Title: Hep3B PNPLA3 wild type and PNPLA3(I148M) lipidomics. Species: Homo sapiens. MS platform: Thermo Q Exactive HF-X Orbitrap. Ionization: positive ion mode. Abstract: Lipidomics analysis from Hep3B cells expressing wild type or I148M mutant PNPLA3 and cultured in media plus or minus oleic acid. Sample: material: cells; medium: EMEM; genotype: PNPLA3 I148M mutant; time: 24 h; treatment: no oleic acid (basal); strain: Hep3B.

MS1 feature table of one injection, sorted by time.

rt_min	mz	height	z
21.78	1302.2058	7.0e6	1
21.78	663.4534	4.4e6	1
21.78	218.9779	1.6e6	-
21.78	338.3415	1.4e6	-
21.78	219.0895	1.1e6	-
21.78	218.8666	1.1e6	-
21.78	689.5629	1.0e6	-
21.78	369.4024	1.0e6	-
21.78	724.5147	6.5e5	-
21.79	1345.2504	5.9e6	-
21.79	1324.1812	3.4e6	1
21.79	673.5890	2.9e6	1
21.79	680.4800	1.7e6	1
21.79	526.4313	1.5e6	-
21.79	982.8802	1.0e6	-
21.79	540.4472	1.0e6	-
21.79	584.4732	9.5e5	-
21.79	724.6608	8.0e5	-
21.81	313.3212	1.9e6	-
21.81	1034.9099	1.8e6	1
21.81	925.8198	9.6e5	-
21.81	998.9107	8.5e5	-
21.81	424.3635	6.3e5	-
21.82	1951.8690	2.5e6	1
21.82	1277.1961	2.0e6	-
21.82	1062.9425	1.5e6	1
21.82	1334.2522	1.2e6	-
21.83	1300.2617	5.9e6	1
21.83	1924.8532	1.6e6	1
21.85	214.4440	1.1e6	-
21.85	1028.9157	9.5e5	-
21.85	647.5726	6.3e5	-
21.85	743.6410	6.2e5	1
21.85	557.4451	5.7e5	-
21.85	686.6534	5.7e5	-
21.85	1289.1353	5.6e5	-
21.85	433.3309	5.0e5	-
21.86	1896.7503	4.7e6	1
21.86	1272.1546	4.5e6	1
21.86	210.3060	4.2e6	-
21.86	210.4174	3.4e6	-
21.86	993.9360	3.0e6	1
21.86	210.1944	3.0e6	3
21.86	737.6958	1.9e6	1
21.86	210.3124	1.9e6	-
21.86	386.3776	1.6e6	-
21.86	301.2887	1.6e6	-
21.86	210.4238	1.5e6	-
21.86	210.2009	1.3e6	3
21.86	369.4838	1.3e6	-
21.86	369.2261	1.1e6	-
21.86	698.6445	1.1e6	1
21.86	394.3527	7.4e5	-
21.86	367.3356	6.2e5	-
21.86	1254.1201	5.7e5	-
21.86	210.6409	5.5e5	-
21.86	1033.9700	5.4e5	1
21.88	1932.8229	5.9e6	1
21.88	1931.8183	3.1e6	-
21.88	659.5135	6.6e5	-
21.88	607.3907	5.8e5	-
21.88	214.4497	5.8e5	-
21.89	420.3185	1.2e6	-
21.89	864.8385	1.0e6	1
21.89	1995.8504	8.9e5	1
21.89	725.6085	8.4e5	-
21.89	1290.2091	7.9e5	1
21.89	665.4606	6.0e5	-
21.91	1008.8961	5.3e6	1
21.91	751.6362	2.6e6	1
21.91	1906.8056	1.5e6	1
21.91	723.5115	1.2e6	-
21.91	273.1848	9.6e5	-
21.91	285.2423	7.1e5	-
21.91	900.8058	6.1e5	-
21.92	1036.9251	2.7e6	1
21.92	838.8216	1.4e6	1
21.92	1937.7777	6.5e5	-
21.94	687.6304	5.0e6	1
21.94	991.8643	4.8e6	1
21.94	1281.2184	2.0e6	1
21.94	1042.9354	1.7e6	1
21.94	1007.8411	1.3e6	1
21.94	1005.8578	1.2e6	-
21.94	384.3256	1.1e6	-
21.94	688.5205	7.8e5	1
21.94	603.5345	7.2e5	-
21.94	231.0933	4.9e5	-
21.95	1016.9208	5.9e6	1
21.95	981.8237	3.7e6	1
21.95	577.5188	2.5e6	1
21.95	1014.9298	2.2e6	1
21.95	1002.9433	1.8e6	1
21.95	713.6552	8.9e5	-
21.95	256.2634	8.7e5	-
21.95	659.5991	6.4e5	-
21.95	1079.9446	5.6e5	-
21.97	1903.7604	1.3e6	1
21.97	1301.1934	9.5e5	-
21.97	969.6610	8.2e5	-
21.97	952.2458	7.8e5	-
21.97	790.5888	5.6e5	-
21.98	703.6259	6.0e6	-
21.98	1295.2347	5.3e6	1
21.98	1310.2535	2.5e6	1
21.98	1935.8441	1.7e6	-
21.98	656.6337	1.5e6	1
21.98	1278.2089	1.3e6	1
21.98	1877.7415	1.2e6	1
21.98	371.3678	1.2e6	1
21.98	760.5837	1.1e6	-
21.98	1335.2658	1.0e6	1
21.98	397.3828	7.9e5	-
21.98	424.3632	6.4e5	-
21.98	1947.8474	5.9e5	1
21.98	1304.2209	5.9e5	-
21.98	670.6504	5.5e5	-
22.00	661.6127	5.0e6	1
22.00	1321.2500	4.9e6	1
22.00	551.5033	2.4e6	1
22.00	666.6017	1.7e6	-
22.00	935.7725	9.4e5	-
22.00	1959.8511	9.3e5	1
22.00	537.5354	8.6e5	-
22.00	1574.4836	7.9e5	-
22.00	743.6778	7.1e5	-
22.00	689.6415	6.5e5	-
22.00	341.3049	4.9e5	-
22.01	1012.9243	5.8e6	1
22.01	990.9058	4.2e6	1
22.01	1347.2654	2.1e6	1
22.01	668.6168	2.0e6	-
22.01	1411.2975	1.4e6	1
22.01	1852.7285	1.3e6	-
22.01	926.5798	7.7e5	-
22.01	1599.4970	7.7e5	1
22.01	633.5807	7.4e5	1
22.01	1326.2045	7.4e5	1
22.01	1000.9054	7.2e5	-
22.03	955.8089	2.6e6	1
22.03	777.6514	1.8e6	1
22.03	1437.3126	1.3e6	1
22.03	717.6127	9.8e5	-
22.03	605.5495	8.5e5	-
22.03	943.2926	7.9e5	-
22.03	1689.5418	7.8e5	1
22.03	512.3009	7.3e5	-
22.03	1715.5583	5.4e5	1
22.04	704.6303	1.6e6	-
22.04	383.3304	7.8e5	-
22.04	703.6542	7.2e5	-
22.04	942.8445	5.4e5	-
22.06	214.4449	7.6e5	-
22.06	1853.7328	6.8e5	-
22.06	803.6677	5.0e5	-
22.07	760.6932	8.9e5	1
22.07	1825.7093	8.0e5	1
22.08	913.8195	7.0e6	1
22.08	635.5973	2.7e6	1
22.08	929.7930	1.9e6	1
22.08	607.5661	1.6e6	1
22.08	579.5347	9.8e5	1
22.08	408.3683	6.1e5	-
22.08	734.6810	5.4e5	-
22.08	909.7616	5.1e5	-
22.08	969.8896	5.0e5	-
22.10	964.8904	3.7e6	1
22.10	549.4874	9.7e5	1
22.10	1283.2345	8.1e5	1
22.10	1799.6958	6.3e5	1
22.10	916.9305	6.0e5	-
22.10	1547.4657	5.4e5	1
22.11	1301.1943	6.4e5	1
22.11	523.4722	5.7e5	-
22.13	1295.2350	3.5e6	1
22.13	656.6334	8.4e5	-
22.13	1934.8383	7.8e5	1
22.14	979.8663	2.0e6	1
22.14	1030.9373	9.4e5	1
22.14	1024.9262	5.6e5	1
22.14	995.8414	5.1e5	1
22.16	675.6270	5.2e5	1
22.17	953.8508	1.4e6	1
22.19	1004.9209	8.1e5	1
22.20	1090.9734	7.5e5	1
22.22	565.5666	8.0e5	-
22.22	998.9115	6.0e5	1
22.23	942.8851	5.4e5	1
22.25	1349.2817	2.7e6	1
22.25	1380.2487	2.7e6	1
22.25	1047.9830	2.1e6	1
22.25	1358.2730	1.2e6	1
22.25	752.6915	1.1e6	1
22.25	257.2264	1.1e6	-
22.25	287.2732	8.0e5	-
22.25	259.2419	7.5e5	-
22.25	247.2418	5.6e5	-
22.26	243.2110	1.2e6	-
22.26	229.1951	5.8e5	-
22.26	273.2575	5.5e5	-
22.28	892.8688	2.1e6	1
22.28	723.6786	1.7e6	1
22.28	722.6811	1.6e6	-
22.28	1401.3130	1.6e6	1
22.28	679.6350	7.9e5	-
22.28	619.6018	6.0e5	1
22.30	748.6967	3.8e6	1
22.30	1036.9269	2.3e6	1
22.30	1064.9576	1.6e6	1
22.30	927.8351	5.9e5	1
22.30	637.6239	5.8e5	-
22.31	1019.8955	1.6e6	1
22.31	504.0409	8.3e5	-
22.31	1070.9691	7.9e5	1
22.31	1035.8731	5.4e5	-
22.32	993.8823	6.3e6	1
22.32	1044.9526	3.0e6	1
22.32	866.8532	2.3e6	1
22.32	1009.8559	1.6e6	1
22.32	593.5873	1.1e6	1
22.32	715.6613	8.6e5	1
22.34	1038.9408	2.8e6	1
22.34	1030.9728	7.1e5	1
22.35	1641.5446	5.6e5	1
22.37	1427.3287	2.3e6	1
22.37	1363.2958	8.3e5	-
22.37	1379.2933	5.5e5	-
22.37	779.6681	5.3e5	-
22.38	1306.2390	6.4e6	1
22.38	1328.2179	4.0e6	1
22.38	419.3154	3.9e6	-
22.38	1980.8349	2.3e6	1
22.38	243.2108	2.2e6	-
22.38	257.2263	1.7e6	-
22.38	215.1794	1.3e6	-
22.38	1021.9661	1.3e6	1
22.38	383.3669	1.3e6	-
22.38	247.2417	1.2e6	-
22.38	259.2419	1.1e6	-
22.38	287.2732	1.0e6	-
22.38	219.6496	9.1e5	-
22.38	203.1794	9.0e5	-
22.38	229.1950	8.8e5	-
22.38	371.4357	8.6e5	-
22.38	273.2574	8.5e5	-
22.38	233.2263	8.3e5	-
22.38	367.2844	8.2e5	-
22.38	737.6963	7.7e5	1
22.38	201.1637	7.1e5	-
22.38	219.2106	7.0e5	-
22.38	551.5034	6.5e5	-
22.38	219.7611	6.4e5	-
22.38	371.3154	5.6e5	-
22.38	716.6306	5.5e5	-
22.38	219.5382	5.3e5	-
22.38	1344.1940	5.3e5	1
22.38	261.2575	5.1e5	-
22.38	245.2262	5.0e5	-
22.40	800.7271	2.0e6	1
22.40	391.2837	1.4e6	-
22.40	313.1433	1.2e6	-
22.40	1615.5262	9.3e5	1
22.40	639.5823	7.9e5	-
22.40	481.4432	6.3e5	-
22.40	217.1949	6.3e5	-
22.40	727.6738	5.6e5	1
22.41	1364.3002	7.6e5	-
22.43	1012.9255	3.4e6	1
22.43	689.6437	2.1e6	1
22.43	615.4871	5.7e5	-
22.46	1018.9365	5.2e6	1
22.46	211.1329	9.7e5	-
22.46	1907.7916	8.8e5	1
22.47	904.8302	5.9e6	-
22.47	874.7852	4.3e6	-
22.47	577.5187	3.1e6	1
22.47	603.5339	9.5e5	-
22.47	732.5503	8.3e5	-
22.47	954.2357	7.2e5	-
22.47	971.7047	6.7e5	-
22.47	681.5946	5.8e5	-
22.47	955.2256	5.1e5	-
22.49	1005.9566	8.3e5	1
22.49	1881.7746	6.3e5	1
22.49	710.6815	4.9e5	-
22.50	992.9209	4.1e6	1
22.50	663.6284	3.2e6	1
22.50	957.8247	2.2e6	1
22.50	551.5031	1.9e6	-
22.50	1028.9640	1.6e6	1
22.50	986.8848	5.5e5	-
22.50	1377.3119	5.1e5	-
22.52	1855.7583	6.2e5	1
22.53	1002.9429	6.1e6	1
22.53	826.7429	1.8e6	1
22.56	1172.9586	4.9e5	1
22.59	1283.0684	5.3e5	1
22.62	998.8930	7.2e5	1
22.65	750.7126	1.6e6	-
22.65	717.6121	9.1e5	-
22.67	981.8844	9.2e5	1
22.67	1032.9529	5.3e5	1
22.67	1483.3923	5.2e5	1
22.69	1042.9755	2.4e6	1
22.70	1263.1875	9.9e5	1
22.72	920.9005	2.3e6	1
22.73	955.8672	7.2e5	1
22.76	724.6967	6.5e6	1
22.76	1212.9902	1.4e6	1
22.76	1436.3114	1.1e6	1
22.76	780.7227	6.1e5	1
22.76	1076.0144	5.0e5	1
22.78	894.8847	2.7e6	1
22.78	621.6194	1.4e6	1
22.78	1066.9740	7.3e5	1
22.80	751.7118	1.0e6	1
22.80	1457.3755	8.1e5	1
22.81	776.7280	1.0e6	1
22.81	760.6756	6.8e5	-
22.87	1021.9132	1.4e6	1
22.87	1072.9836	6.5e5	1
22.87	802.7430	6.3e5	1
22.87	1040.9569	5.5e5	1
22.90	995.8981	4.2e6	1
22.90	1046.9688	2.3e6	1
22.92	1011.8694	1.4e6	1
22.92	577.5185	6.3e5	1
22.92	1032.9856	6.0e5	1
22.93	760.6758	6.7e5	-
22.95	1379.3291	2.7e6	1
22.95	698.6821	6.7e5	1
22.95	1384.2827	5.8e5	1
22.97	691.6607	9.2e5	1
22.98	969.8825	3.8e6	1
22.98	1020.9524	1.9e6	1
22.98	1031.9758	6.0e5	-
23.00	551.5037	4.9e5	-
23.06	738.7129	5.1e5	-
23.07	1030.9749	5.9e5	-
23.14	1004.9581	2.3e6	1
23.17	1331.2501	1.7e6	1
23.18	1241.0217	6.6e5	1
23.21	778.7446	7.8e5	-
23.23	978.9423	2.3e6	1
23.29	1044.9897	1.5e6	1
23.29	922.9151	7.4e5	1
23.35	1492.3717	2.2e6	1
23.35	757.6845	8.3e5	-
23.35	1104.0447	7.1e5	1
23.35	1470.3943	6.2e5	1
23.35	758.6780	5.3e5	-
23.35	243.2110	5.3e5	-
23.37	779.7399	1.1e6	1
23.37	808.7539	9.1e5	1
23.37	1514.4376	8.1e5	1
23.38	1513.4380	5.3e5	-
23.40	1018.9736	5.6e6	1
23.40	1281.0522	2.6e6	1
23.41	778.7448	5.9e5	-
23.51	997.9132	6.9e5	1
23.55	546.2851	7.4e5	-
23.59	1435.3909	7.7e5	1
23.61	369.3516	3.2e6	1
23.67	1163.0890	5.4e5	1
23.71	1399.3127	9.1e5	1
23.88	1047.0050	6.3e5	-
23.91	760.6761	7.2e5	-
24.02	1543.4849	3.5e6	1
24.02	780.7589	2.9e6	1
24.03	1548.4357	5.2e5	1
24.15	1020.9882	7.0e5	1
24.33	1491.4535	2.8e6	1
24.33	754.7439	8.0e5	1
24.45	760.6765	7.1e5	-
24.60	986.8833	5.6e5	-
24.65	760.6895	8.9e5	-
24.71	663.6396	6.8e5	-
24.78	234.0972	1.2e6	-
24.78	369.3515	6.2e5	1
24.85	761.6970	5.1e5	1
24.93	271.1515	1.7e6	-
24.99	1028.9154	6.6e5	1
25.00	729.6593	2.3e6	-
25.02	213.0871	1.5e6	-
25.02	217.1046	1.4e6	1
25.02	708.6089	6.6e5	-
25.02	441.2976	5.8e5	-
25.03	294.9391	1.4e6	-
25.03	362.9265	1.2e6	-
25.03	430.9141	1.1e6	-
25.03	498.9015	6.4e5	-
25.03	215.1253	5.8e5	-
25.05	226.9517	5.0e6	1
25.05	288.9222	1.4e6	-
25.05	242.9257	9.4e5	-
25.05	356.9095	6.0e5	-
25.05	340.9320	5.2e5	1
25.06	249.1549	9.9e5	1
25.06	272.9445	9.0e5	1
25.06	220.9349	7.5e5	-
25.08	230.1240	1.8e6	1
25.08	265.1324	5.5e5	-
25.09	211.0929	6.0e5	1
25.12	760.5853	1.5e6	1
25.12	732.5538	8.5e5	1
25.14	205.0749	6.5e5	1
25.15	246.1014	2.9e6	1
25.17	316.0017	6.6e5	1
25.17	285.2172	5.8e5	1
25.19	227.0704	4.0e6	1
25.25	208.0395	1.9e6	1
